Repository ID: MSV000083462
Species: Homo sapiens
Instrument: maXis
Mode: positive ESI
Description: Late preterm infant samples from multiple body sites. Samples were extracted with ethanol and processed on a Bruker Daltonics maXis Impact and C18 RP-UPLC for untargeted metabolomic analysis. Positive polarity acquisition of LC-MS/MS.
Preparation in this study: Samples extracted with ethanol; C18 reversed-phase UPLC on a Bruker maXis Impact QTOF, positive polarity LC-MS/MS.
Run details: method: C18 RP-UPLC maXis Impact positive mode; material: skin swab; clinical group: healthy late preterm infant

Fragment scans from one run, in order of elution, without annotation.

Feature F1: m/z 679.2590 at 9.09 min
(337.109,466)
(338.112,90)
(365.141,1000)
(366.144,231)
(367.147,31)
(381.387,167)
(382.387,39)
(645.638,189)
(646.635,51)
(677.455,44)

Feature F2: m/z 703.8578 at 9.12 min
(87.045,82)
(105.074,42)
(108.088,90)
(115.075,79)
(117.092,246)
(131.086,32)
(157.126,99)
(166.130,41)
(175.134,184)
(176.138,36)
(233.177,79)
(337.109,36)
(355.300,107)
(356.308,42)
(365.141,854)
(366.148,129)
(384.331,1000)
(385.337,269)
(401.359,534)
(402.362,162)
(403.363,38)
(665.605,355)
(666.610,152)
(667.610,38)
(699.986,74)
(700.489,203)
(700.998,88)
(701.527,280)

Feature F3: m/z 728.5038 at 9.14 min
(157.106,17)
(175.136,20)
(186.128,21)
(331.214,16)
(337.107,19)
(389.255,17)
(505.344,16)
(563.377,20)
(724.979,32)
(725.505,394)
(725.599,17)
(725.841,458)
(726.172,344)
(726.505,150)
(726.849,55)
(728.507,1000)

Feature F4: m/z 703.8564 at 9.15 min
(87.045,181)
(99.083,99)
(105.070,81)
(108.087,178)
(115.077,130)
(117.092,433)
(118.095,46)
(133.087,47)
(137.107,62)
(157.125,152)
(175.135,273)
(195.148,72)
(233.173,98)
(291.222,48)
(365.141,1000)
(366.140,127)
(384.332,772)
(385.336,252)
(386.336,65)
(401.359,340)
(402.363,180)
(651.350,64)
(665.604,375)
(666.609,195)
(699.979,77)
(700.489,152)
(700.985,64)
(701.527,188)

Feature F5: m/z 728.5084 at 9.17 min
(117.091,22)
(157.110,9)
(175.133,19)
(186.125,9)
(233.176,9)
(313.200,10)
(389.254,22)
(447.299,20)
(505.337,25)
(563.378,13)
(621.426,10)
(679.469,12)
(724.975,13)
(725.504,217)
(725.839,277)
(726.174,184)
(726.505,90)
(726.839,35)
(728.506,1000)

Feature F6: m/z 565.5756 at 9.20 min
(281.296,185)
(282.283,1000)
(283.286,199)
(299.310,254)
(309.303,72)
(309.331,141)
(310.315,876)
(311.317,224)
(327.340,257)
(563.353,52)
(565.574,128)

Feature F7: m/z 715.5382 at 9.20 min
(99.083,160)
(115.076,364)
(117.093,602)
(157.106,278)
(175.134,508)
(186.124,281)
(233.177,263)
(255.160,175)
(313.201,409)
(331.217,334)
(389.256,723)
(390.261,199)
(409.274,262)
(429.288,163)
(438.290,258)
(445.281,232)
(447.300,1000)
(448.303,241)
(467.317,200)
(496.335,225)
(503.327,154)
(505.345,500)
(506.341,237)
(525.357,190)
(563.384,636)
(619.408,160)
(621.428,596)
(679.471,466)

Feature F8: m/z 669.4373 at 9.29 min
(325.204,60)
(326.199,53)
(337.110,54)
(365.149,136)
(646.417,59)
(646.934,70)
(667.415,224)
(667.478,61)
(669.436,1000)

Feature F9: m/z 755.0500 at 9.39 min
(115.077,206)
(117.092,1000)
(157.109,324)
(175.133,552)
(186.126,670)
(215.150,206)
(233.180,341)
(302.214,209)
(313.199,386)
(331.217,292)
(337.105,212)
(389.253,745)
(447.297,901)
(448.296,268)
(505.344,641)
(506.348,255)
(563.374,496)
(621.424,469)
(622.424,499)
(679.467,477)
(751.513,281)

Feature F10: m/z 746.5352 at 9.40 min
(115.077,394)
(117.092,945)
(157.105,409)
(157.123,242)
(175.135,672)
(186.126,318)
(215.146,195)
(233.179,375)
(313.203,333)
(331.212,293)
(371.247,194)
(387.239,196)
(389.254,955)
(390.259,291)
(445.282,188)
(447.299,1000)
(448.300,257)
(503.318,227)
(505.339,856)
(563.382,674)
(564.387,205)
(619.410,194)
(621.423,657)
(622.430,214)
(679.468,551)
(680.466,202)
(737.508,531)
(744.845,375)

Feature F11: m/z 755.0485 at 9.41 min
(115.078,654)
(117.091,404)
(157.124,549)
(175.131,567)
(186.128,349)
(233.178,392)
(255.158,250)
(313.196,279)
(371.243,372)
(389.254,712)
(447.299,799)
(448.300,358)
(505.339,1000)
(506.360,433)
(563.376,846)
(564.396,346)
(621.419,741)
(622.423,395)
(677.453,241)
(679.468,604)
(680.485,244)
(737.496,604)

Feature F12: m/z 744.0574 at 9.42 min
(87.047,169)
(99.081,154)
(115.077,555)
(117.093,659)
(157.108,229)
(157.122,331)
(175.135,579)
(186.125,225)
(233.177,233)
(313.202,294)
(331.210,285)
(371.246,198)
(387.239,213)
(389.257,876)
(445.284,221)
(447.297,1000)
(448.300,159)
(487.331,186)
(503.325,214)
(505.339,692)
(506.342,201)
(561.367,185)
(563.383,602)
(619.414,178)
(621.426,444)
(679.468,411)
(680.469,165)
(737.508,389)

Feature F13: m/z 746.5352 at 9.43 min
(99.081,216)
(115.077,565)
(117.092,690)
(157.106,293)
(157.122,269)
(175.134,580)
(186.127,300)
(233.174,322)
(255.158,196)
(313.200,300)
(331.213,363)
(387.238,282)
(389.254,866)
(445.280,336)
(447.298,1000)
(448.300,240)
(503.322,321)
(505.339,733)
(506.340,201)
(561.365,270)
(563.382,659)
(564.388,238)
(621.423,624)
(622.431,221)
(679.470,534)
(737.510,392)
(744.514,184)
(744.849,549)

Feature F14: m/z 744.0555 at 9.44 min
(115.077,759)
(117.092,720)
(157.105,218)
(157.124,179)
(175.135,412)
(186.126,298)
(215.146,168)
(233.177,293)
(255.157,171)
(313.200,330)
(331.214,306)
(371.244,194)
(387.243,283)
(389.260,809)
(445.283,289)
(447.297,1000)
(448.302,208)
(503.324,291)
(505.342,701)
(506.349,171)
(561.363,207)
(563.386,568)
(564.390,181)
(621.422,607)
(679.472,520)
(680.469,168)
(737.506,357)
(742.499,245)

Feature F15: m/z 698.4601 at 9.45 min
(87.047,58)
(337.108,78)
(675.458,45)
(698.460,1000)

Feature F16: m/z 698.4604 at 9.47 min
(87.044,50)
(157.124,46)
(337.107,54)
(401.364,62)
(675.965,57)
(698.457,1000)

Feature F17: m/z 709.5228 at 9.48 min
(87.046,43)
(99.080,47)
(108.088,236)
(115.076,92)
(117.091,139)
(137.107,102)
(157.103,46)
(157.127,63)
(158.124,40)
(166.126,53)
(175.134,118)
(195.150,53)
(233.178,39)
(291.231,37)
(331.215,36)
(337.107,70)
(365.141,1000)
(366.142,285)
(371.246,35)
(389.258,53)
(447.299,75)
(505.338,56)
(563.395,62)
(621.426,83)
(661.457,41)
(679.471,66)
(706.486,45)
(707.496,44)

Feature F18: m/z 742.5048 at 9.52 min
(87.044,28)
(99.082,38)
(115.077,95)
(117.094,59)
(157.106,31)
(157.122,48)
(185.121,31)
(203.134,33)
(233.176,36)
(311.186,32)
(337.113,40)
(380.750,29)
(387.241,38)
(389.251,28)
(445.284,36)
(446.287,35)
(447.297,53)
(448.304,40)
(503.328,35)
(504.335,35)
(505.337,48)
(561.370,48)
(563.382,59)
(621.429,60)
(679.472,37)
(737.502,57)
(742.504,1000)

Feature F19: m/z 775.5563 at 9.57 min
(99.083,244)
(115.078,358)
(117.092,894)
(157.106,281)
(175.134,687)
(186.126,530)
(215.148,140)
(233.177,334)
(313.202,254)
(331.210,343)
(389.256,800)
(390.261,205)
(445.282,197)
(447.299,970)
(448.302,301)
(503.323,177)
(505.340,1000)
(506.346,259)
(561.368,216)
(563.379,779)
(564.386,260)
(619.409,179)
(621.425,522)
(622.428,258)
(679.464,623)
(680.472,292)
(737.510,418)
(738.523,212)

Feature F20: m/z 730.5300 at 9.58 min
(87.045,85)
(99.080,61)
(108.087,144)
(115.076,121)
(117.092,189)
(137.108,176)
(157.123,65)
(159.139,97)
(166.130,152)
(175.136,123)
(186.121,65)
(195.150,67)
(233.179,163)
(331.210,73)
(389.253,82)
(447.298,98)
(475.282,64)
(505.338,119)
(533.335,77)
(563.381,117)
(621.430,106)
(679.468,75)
(726.856,110)
(727.171,137)
(727.478,1000)
(727.981,815)
(728.481,368)
(728.980,106)

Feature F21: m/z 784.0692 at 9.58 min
(115.075,246)
(117.093,561)
(157.111,268)
(175.134,574)
(186.126,433)
(215.150,218)
(233.177,349)
(273.191,358)
(291.219,305)
(313.201,354)
(331.210,222)
(337.107,303)
(389.254,561)
(447.301,1000)
(448.295,187)
(505.340,734)
(563.374,679)
(564.387,338)
(621.415,490)
(622.440,281)
(679.458,534)
(725.497,631)
(725.836,791)
(726.173,378)
(726.510,220)
(737.513,558)
(738.520,209)
(777.538,242)

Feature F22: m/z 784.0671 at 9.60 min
(99.082,234)
(115.079,300)
(117.093,945)
(157.107,385)
(175.134,867)
(186.125,867)
(231.162,247)
(233.179,518)
(291.220,276)
(337.105,370)
(389.254,951)
(447.301,654)
(505.342,799)
(506.345,307)
(563.380,1000)
(564.380,339)
(619.415,289)
(621.430,555)
(622.441,302)
(677.445,242)
(679.473,544)
(680.467,276)
(698.958,305)
(725.500,755)
(725.836,904)
(726.179,609)
(737.515,523)
(738.507,419)

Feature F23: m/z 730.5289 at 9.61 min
(87.045,54)
(99.081,69)
(108.087,130)
(115.078,48)
(117.093,93)
(137.106,60)
(157.127,93)
(166.126,46)
(175.134,151)
(186.125,34)
(215.145,49)
(233.177,113)
(255.158,43)
(331.246,33)
(389.251,59)
(429.280,39)
(447.294,57)
(505.327,80)
(621.429,63)
(679.464,67)
(704.474,47)
(704.977,41)
(727.479,1000)
(727.983,811)
(728.489,398)
(728.981,179)

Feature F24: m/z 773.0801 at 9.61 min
(99.082,197)
(115.077,575)
(117.092,917)
(157.106,486)
(175.134,512)
(186.125,389)
(215.151,151)
(233.176,284)
(313.204,266)
(331.213,294)
(371.244,225)
(389.255,774)
(445.279,264)
(447.298,958)
(448.307,235)
(503.326,241)
(505.340,1000)
(506.343,251)
(561.370,259)
(563.384,899)
(564.383,212)
(619.409,161)
(621.426,781)
(622.427,285)
(679.465,641)
(680.467,229)
(737.510,416)
(738.516,165)

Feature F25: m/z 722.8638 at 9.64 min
(87.048,328)
(115.074,614)
(117.093,780)
(137.107,220)
(157.123,310)
(175.134,1000)
(233.179,391)
(337.112,270)
(525.347,371)
(704.985,304)

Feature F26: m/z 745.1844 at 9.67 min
(87.044,39)
(99.082,26)
(115.076,30)
(175.134,54)
(233.113,26)
(337.109,45)
(365.140,27)
(389.253,24)
(409.268,35)
(438.297,24)
(467.322,30)
(496.329,45)
(496.832,23)
(505.340,27)
(612.417,23)
(737.509,41)
(743.000,24)
(745.186,1000)

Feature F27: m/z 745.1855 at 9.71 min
(87.043,20)
(117.093,34)
(157.124,27)
(175.134,51)
(337.105,42)
(389.255,32)
(409.274,37)
(447.299,25)
(467.312,33)
(496.346,33)
(496.838,31)
(505.348,27)
(525.354,24)
(554.387,24)
(737.510,22)
(743.003,28)
(745.185,1000)

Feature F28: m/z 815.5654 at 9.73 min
(117.090,10)
(244.169,12)
(313.205,11)
(337.109,22)
(338.111,12)
(389.266,13)
(390.260,12)
(447.294,25)
(467.303,11)
(505.333,20)
(563.381,13)
(621.425,20)
(679.467,14)
(727.985,10)
(737.504,15)
(738.510,11)
(795.554,13)
(815.567,1000)

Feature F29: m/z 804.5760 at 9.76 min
(99.082,224)
(115.075,239)
(117.092,897)
(157.105,304)
(157.123,328)
(175.134,679)
(186.124,296)
(233.176,248)
(331.210,229)
(371.247,214)
(389.256,763)
(447.297,924)
(505.340,1000)
(506.340,253)
(561.366,243)
(563.383,914)
(564.382,222)
(621.424,673)
(622.427,283)
(679.468,488)
(680.471,292)
(737.514,511)
(738.516,221)
(744.861,319)
(745.184,572)
(745.520,338)
(795.559,262)
(796.552,230)

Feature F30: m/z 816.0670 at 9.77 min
(115.081,8)
(117.092,9)
(157.102,7)
(175.133,12)
(186.122,7)
(215.149,10)
(313.196,9)
(337.107,16)
(389.257,9)
(447.299,21)
(505.340,13)
(506.344,7)
(561.378,7)
(563.390,13)
(621.427,25)
(679.465,25)
(737.509,10)
(795.547,12)
(814.558,106)
(816.069,1000)

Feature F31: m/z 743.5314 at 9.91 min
(117.093,877)
(175.135,347)
(186.125,365)
(193.782,397)
(203.096,575)
(291.213,379)
(342.221,361)
(351.231,361)
(380.252,498)
(389.254,416)
(409.270,1000)
(438.290,648)
(438.795,397)
(447.299,575)
(467.317,557)
(496.332,384)
(497.330,375)
(505.342,493)
(554.376,443)
(563.384,685)
(621.418,516)
(679.473,411)
(737.521,625)

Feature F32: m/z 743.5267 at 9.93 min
(117.091,878)
(175.135,573)
(203.111,427)
(262.132,371)
(322.211,385)
(351.225,601)
(389.250,568)
(438.291,1000)
(447.299,418)
(496.334,469)
(505.334,648)
(525.354,418)
(525.863,498)
(554.366,380)
(583.897,375)
(612.926,362)
(621.420,390)
(680.483,451)
(737.512,455)

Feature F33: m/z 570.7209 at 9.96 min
(117.091,30)
(174.075,49)
(203.093,62)
(232.122,38)
(249.064,29)
(365.146,29)
(570.721,1000)

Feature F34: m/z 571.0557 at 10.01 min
(155.083,29)
(174.073,44)
(175.070,39)
(203.092,38)
(204.093,47)
(249.071,24)
(251.055,22)
(261.140,29)
(409.275,26)
(423.197,48)
(505.349,32)
(571.055,1000)

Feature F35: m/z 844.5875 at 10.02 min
(117.092,12)
(157.107,8)
(157.122,10)
(175.133,26)
(337.111,8)
(365.134,13)
(389.257,17)
(447.297,22)
(448.300,8)
(503.320,8)
(505.343,11)
(563.378,20)
(564.390,10)
(621.423,10)
(679.471,12)
(737.505,22)
(738.511,9)
(795.553,14)
(844.586,1000)

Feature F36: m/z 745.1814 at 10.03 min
(87.045,22)
(99.080,17)
(115.076,15)
(117.091,23)
(157.105,21)
(175.134,23)
(203.092,15)
(291.220,15)
(313.202,14)
(351.225,13)
(371.250,16)
(380.249,37)
(409.270,23)
(438.294,22)
(438.791,21)
(467.318,23)
(496.336,23)
(496.838,30)
(505.339,14)
(525.354,24)
(525.858,13)
(554.381,15)
(563.376,26)
(621.429,24)
(679.464,16)
(680.467,14)
(737.515,36)
(745.183,1000)

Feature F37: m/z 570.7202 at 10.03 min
(115.080,40)
(174.074,68)
(203.093,56)
(204.095,29)
(232.114,66)
(249.068,30)
(261.136,44)
(307.107,60)
(365.148,29)
(367.148,31)
(447.303,51)
(570.721,1000)

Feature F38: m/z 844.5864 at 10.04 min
(117.091,13)
(175.136,16)
(186.116,14)
(273.188,12)
(337.110,14)
(389.250,14)
(447.297,21)
(503.322,13)
(505.347,20)
(563.378,21)
(621.428,14)
(679.469,27)
(842.557,15)
(844.587,1000)

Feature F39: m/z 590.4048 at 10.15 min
(155.084,34)
(174.075,58)
(204.094,31)
(232.117,31)
(438.286,30)
(563.386,40)
(590.401,1000)

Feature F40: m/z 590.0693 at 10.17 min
(155.079,43)
(174.072,36)
(175.071,19)
(203.096,40)
(438.290,19)
(447.296,36)
(563.381,23)
(590.069,1000)

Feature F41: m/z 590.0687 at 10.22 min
(117.095,12)
(155.080,24)
(161.083,11)
(174.072,18)
(183.078,14)
(203.095,26)
(204.091,23)
(209.035,26)
(232.114,28)
(234.117,11)
(247.050,12)
(249.063,16)
(261.136,11)
(331.215,14)
(389.248,22)
(447.292,20)
(481.219,12)
(505.342,21)
(563.378,21)
(564.373,12)
(590.069,1000)

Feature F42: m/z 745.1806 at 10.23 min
(99.083,25)
(108.088,25)
(115.077,34)
(117.093,70)
(157.123,64)
(166.130,24)
(175.133,48)
(233.179,25)
(261.136,25)
(313.200,25)
(380.254,28)
(438.790,40)
(447.294,25)
(467.308,43)
(467.813,34)
(496.336,37)
(525.360,51)
(525.857,27)
(554.371,34)
(563.384,27)
(621.415,38)
(737.494,26)
(745.184,1000)

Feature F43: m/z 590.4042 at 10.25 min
(174.073,31)
(203.094,19)
(233.113,14)
(262.137,13)
(389.255,28)
(447.299,20)
(590.403,1000)

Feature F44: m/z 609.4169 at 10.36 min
(117.093,26)
(174.069,30)
(203.098,19)
(232.116,32)
(389.248,34)
(467.317,25)
(481.234,17)
(483.251,17)
(563.378,22)
(583.407,19)
(609.415,1000)

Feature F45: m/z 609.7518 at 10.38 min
(174.073,24)
(175.096,12)
(175.131,16)
(204.088,11)
(233.111,15)
(313.205,10)
(331.208,15)
(351.223,16)
(409.769,16)
(438.292,15)
(447.293,21)
(496.339,12)
(561.357,10)
(563.378,35)
(609.750,1000)

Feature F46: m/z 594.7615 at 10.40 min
(79.066,135)
(81.032,137)
(87.044,319)
(99.083,179)
(108.087,1000)
(115.076,418)
(117.092,695)
(137.107,324)
(157.123,371)
(166.129,310)
(175.133,431)
(186.126,159)
(195.148,130)
(215.161,126)
(224.169,87)
(233.178,288)
(313.202,138)
(331.214,168)
(371.240,109)
(389.254,558)
(390.255,166)
(429.279,81)
(445.279,112)
(447.295,550)
(505.340,454)
(506.335,107)
(563.379,324)
(564.377,91)

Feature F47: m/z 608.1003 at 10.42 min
(99.081,267)
(108.087,261)
(155.080,908)
(174.073,680)
(175.078,267)
(175.132,424)
(203.091,389)
(204.095,353)
(232.116,1000)
(233.110,237)
(249.061,383)
(251.059,252)
(261.137,386)
(262.133,246)
(313.203,237)
(328.187,323)
(357.209,249)
(371.238,270)
(389.257,534)
(438.289,641)
(438.789,279)
(447.297,748)
(448.306,258)
(467.315,644)
(505.340,416)
(563.377,611)

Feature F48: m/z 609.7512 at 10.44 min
(108.088,9)
(117.093,14)
(155.085,10)
(174.071,16)
(175.135,13)
(204.090,10)
(205.092,8)
(232.116,11)
(233.181,8)
(249.067,17)
(261.137,16)
(351.227,10)
(351.733,9)
(371.249,15)
(379.242,9)
(380.256,10)
(389.255,16)
(409.263,16)
(409.776,8)
(438.288,13)
(447.295,21)
(448.298,7)
(467.312,12)
(467.827,9)
(505.339,16)
(563.381,23)
(608.068,8)
(609.750,1000)

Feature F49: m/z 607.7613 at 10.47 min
(108.087,309)
(155.075,558)
(174.073,1000)
(183.078,240)
(203.092,754)
(232.117,398)
(247.054,255)
(261.138,567)
(290.156,273)
(313.192,240)
(380.254,225)
(389.252,499)
(409.269,389)
(438.291,520)
(438.797,273)
(445.287,237)
(447.297,552)
(467.309,700)
(467.814,356)
(481.234,321)
(505.339,350)
(539.281,303)
(563.381,534)
(564.382,237)
(605.440,246)

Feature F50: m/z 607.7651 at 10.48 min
(115.076,433)
(117.088,422)
(155.077,578)
(174.074,1000)
(175.083,305)
(175.135,503)
(203.095,589)
(204.096,305)
(232.113,667)
(233.111,394)
(233.176,358)
(249.065,521)
(251.061,287)
(261.136,486)
(351.229,386)
(380.249,383)
(389.251,337)
(409.265,475)
(409.770,326)
(423.192,404)
(438.290,724)
(447.299,752)
(467.310,691)
(496.336,333)
(496.839,277)
(505.336,436)
(563.383,805)

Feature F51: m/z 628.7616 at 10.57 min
(115.074,18)
(117.092,16)
(157.125,17)
(174.073,15)
(175.069,18)
(232.115,25)
(251.059,15)
(262.140,20)
(380.243,24)
(389.259,20)
(445.280,26)
(447.293,23)
(467.814,18)
(505.348,22)
(621.420,20)
(628.761,1000)
